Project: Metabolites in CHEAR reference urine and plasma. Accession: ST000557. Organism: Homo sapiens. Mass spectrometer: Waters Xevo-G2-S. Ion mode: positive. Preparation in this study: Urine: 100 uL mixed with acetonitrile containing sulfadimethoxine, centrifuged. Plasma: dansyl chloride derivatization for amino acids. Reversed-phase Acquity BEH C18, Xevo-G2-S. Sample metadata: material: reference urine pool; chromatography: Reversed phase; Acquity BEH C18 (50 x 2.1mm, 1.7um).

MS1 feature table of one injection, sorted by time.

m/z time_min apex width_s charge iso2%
353.992 3.87 3.5e2 7 - -
186.540 3.88 8.2e2 18 - -
569.073 3.88 7.0e2 11 - -
223.028 3.88 5.2e2 6 - -
125.981 3.90 1.3e3 9 - -
288.918 3.90 5.9e2 12 - -
273.166 3.90 5.7e2 8 - -
494.150 3.90 4.5e2 10 - -
547.092 3.90 3.8e2 20 - -
90.524 3.90 3.5e2 12 - -
138.992 3.90 2.7e2 10 - -
143.059 3.92 1.4e3 12 - -
104.113 3.92 7.6e2 11 - -
251.064 3.92 6.8e2 7 - -
236.077 3.92 5.9e2 8 - -
388.043 3.92 4.5e2 7 - -
503.116 3.92 4.3e2 6 - -
501.139 3.94 1.3e3 7 - -
259.022 3.94 9.6e2 35 - -
276.044 3.94 5.8e2 10 - -
178.131 3.94 4.3e2 11 - -
499.135 3.94 4.2e2 6 - -
239.067 3.95 8.0e2 9 - -
312.012 3.95 7.1e2 16 - -
297.034 3.95 6.2e2 9 - -
186.015 3.95 3.6e2 13 - -
413.109 3.95 3.2e2 6 - -
365.110 3.95 2.8e2 9 - -
377.049 3.95 2.7e2 9 - -
170.059 3.97 1.4e3 6 - -
186.959 3.97 8.8e2 18 - -
194.123 3.97 8.2e2 11 - -
254.058 3.97 8.1e2 8 - -
386.112 3.97 6.6e2 4 - -
97.991 3.97 4.6e2 9 - -
474.157 3.99 1.2e3 5 - -
312.001 3.99 1.1e3 10 - -
488.148 3.99 4.3e2 6 - -
146.056 4.00 5.3e2 19 - -
569.066 4.00 5.0e2 9 - -
409.180 4.02 1.1e3 8 - -
376.041 4.02 9.5e2 7 - -
525.150 4.02 8.6e2 10 - -
301.070 4.02 4.9e2 12 - -
523.086 4.02 4.2e2 7 - -
155.059 4.04 1.3e3 4 - -
535.176 4.04 1.1e3 6 - -
126.046 4.04 8.5e2 6 - -
503.148 4.04 6.7e2 21 - -
129.069 4.04 6.2e2 8 - -
156.086 4.04 5.1e2 12 - -
485.132 4.04 4.3e2 9 - -
557.163 4.06 1.4e3 6 - -
211.117 4.06 1.2e3 8 - -
454.078 4.06 8.8e2 6 - -
585.074 4.06 8.8e2 6 - -
476.065 4.06 7.1e2 5 - -
127.055 4.06 7.0e2 6 - -
167.583 4.06 4.5e2 5 - -
364.022 4.06 2.7e2 9 - -
197.113 4.08 7.9e2 4 - -
142.051 4.08 7.4e2 9 - -
535.196 4.09 9.6e2 10 - -
388.109 4.09 9.5e2 9 - -
278.102 4.09 6.8e2 10 - -
377.056 4.09 5.2e2 7 - -
608.110 4.09 5.2e2 11 - -
610.150 4.09 4.8e2 9 - -
535.185 4.11 1.5e3 9 - -
141.961 4.11 5.8e2 32 - -
291.017 4.11 5.1e2 10 - -
761.102 4.13 7.3e2 4 - -
385.078 4.13 5.2e2 6 - -
405.032 4.13 4.9e2 10 - -
806.145 4.13 3.9e2 7 - -
382.038 4.13 3.7e2 10 - -
779.053 4.13 3.1e2 7 - -
755.073 4.14 6.9e2 6 - -
631.134 4.14 6.6e2 4 - -
327.976 4.14 5.2e2 20 - -
632.108 4.16 1.1e3 8 - -
157.086 4.16 9.3e2 8 - -
741.119 4.16 8.6e2 6 - -
610.122 4.16 8.0e2 11 - -
471.021 4.16 4.3e2 7 - -
182.983 4.18 1.4e3 9 - -
783.089 4.18 8.9e2 10 - -
648.074 4.18 7.5e2 9 - -
719.148 4.18 6.9e2 5 - -
186.958 4.18 6.7e2 12 - -
438.054 4.18 6.5e2 15 - -
761.080 4.18 6.4e2 10 - -
608.115 4.18 6.2e2 12 - -
479.046 4.18 5.7e2 10 - -
220.027 4.18 3.8e2 8 - -
408.198 4.19 8.6e2 6 - -
465.003 4.19 8.5e2 9 - -
718.137 4.19 8.1e2 12 - -
227.006 4.19 6.4e2 12 - -
422.161 4.19 5.9e2 11 - -
170.101 4.19 5.2e2 6 - -
234.060 4.19 4.9e2 6 - -
404.122 4.19 4.7e2 15 - -
472.147 4.21 1.4e3 5 - -
422.182 4.21 1.1e3 10 - -
143.065 4.21 8.6e2 11 - -
182.977 4.21 8.0e2 14 - -
146.061 4.21 7.9e2 14 - -
777.066 4.21 7.9e2 11 1 -
186.950 4.21 6.4e2 6 - -
741.092 4.21 3.7e2 9 - -
585.041 4.21 3.5e2 6 - -
383.034 4.21 2.7e2 8 - -
312.005 4.23 1.1e3 34 - -
473.132 4.23 1.0e3 5 - -
171.096 4.23 8.2e2 7 - -
493.103 4.23 6.9e2 4 - -
161.092 4.23 3.6e2 8 - -
761.092 4.24 6.1e2 6 - -
110.021 4.24 5.8e2 11 - -
280.095 4.26 9.7e2 23 - -
438.154 4.26 9.7e2 5 - -
239.058 4.26 7.4e2 7 - -
168.077 4.26 6.9e2 9 - -
232.979 4.26 6.5e2 7 - -
372.063 4.26 4.7e2 9 - -
122.548 4.26 4.7e2 12 - -
182.987 4.28 1.4e3 8 - -
344.244 4.28 6.9e2 5 - -
128.067 4.28 3.6e2 10 - -
222.013 4.30 5.6e2 4 - -
156.043 4.31 4.0e2 8 - -
312.023 4.31 3.4e2 5 - -
219.602 4.33 8.7e2 7 - -
170.069 4.33 5.5e2 22 - -
194.117 4.35 1.5e3 23 - -
280.088 4.35 8.1e2 13 - -
381.152 4.35 7.6e2 8 - -
373.076 4.35 4.7e2 12 - -
110.022 4.35 4.5e2 4 - -
161.087 4.35 4.5e2 21 - -
395.182 4.37 9.0e2 6 - -
394.161 4.37 7.6e2 6 - -
90.527 4.37 7.0e2 19 - -
479.064 4.37 6.6e2 12 - -
144.100 4.37 5.0e2 18 - -
98.984 4.37 4.6e2 31 - -
569.074 4.38 6.4e2 10 - -
350.989 4.38 5.0e2 8 - -
128.059 4.38 3.3e2 6 - -
360.180 4.40 1.3e3 5 - -
437.102 4.40 6.0e2 8 - -
413.092 4.40 5.5e2 10 - -
297.036 4.40 5.0e2 8 - -
367.121 4.40 4.9e2 7 - -
399.023 4.40 4.2e2 14 - -
532.987 4.40 3.8e2 8 - -
141.981 4.40 2.7e2 7 - -
360.165 4.42 1.5e3 7 - -
421.166 4.42 1.1e3 7 - -
443.125 4.42 5.4e2 9 - -
503.114 4.42 3.4e2 18 - -
403.090 4.44 1.2e3 5 - -
422.138 4.44 8.6e2 9 - -
170.094 4.44 4.9e2 6 - -
158.002 4.44 4.5e2 21 - -
523.086 4.44 3.6e2 10 - -
405.033 4.44 3.0e2 9 - -
146.055 4.44 2.8e2 8 - -
222.024 4.45 8.4e2 17 - -
139.987 4.45 8.0e2 28 - -
383.106 4.45 8.0e2 5 - -
502.125 4.45 4.8e2 11 - -
479.084 4.45 4.2e2 11 - -
156.041 4.45 3.3e2 16 - -
119.088 4.45 3.1e2 17 - -
143.060 4.47 1.4e3 18 - -
239.063 4.47 1.2e3 12 - -
178.123 4.47 1.0e3 16 - -
141.957 4.47 8.1e2 13 - -
223.018 4.47 5.9e2 17 - -
361.054 4.47 5.4e2 5 - -
382.045 4.47 3.2e2 12 - -
361.072 4.49 1.1e3 9 - -
312.001 4.49 1.1e3 20 - -
372.068 4.49 8.7e2 13 - -
254.077 4.49 8.4e2 10 - -
139.992 4.49 7.1e2 9 - -
110.025 4.49 6.9e2 7 - -
211.127 4.49 6.4e2 6 - -
749.487 4.50 1.5e3 4 - -
211.116 4.50 1.0e3 18 - -
280.095 4.50 9.7e2 7 - -
238.040 4.50 5.3e2 18 - -
255.942 4.50 4.4e2 9 - -
187.033 4.50 4.0e2 7 - -
676.088 4.50 4.0e2 9 - -
501.132 4.52 8.0e2 9 - -
259.020 4.52 6.1e2 9 - -
111.020 4.52 5.6e2 9 - -
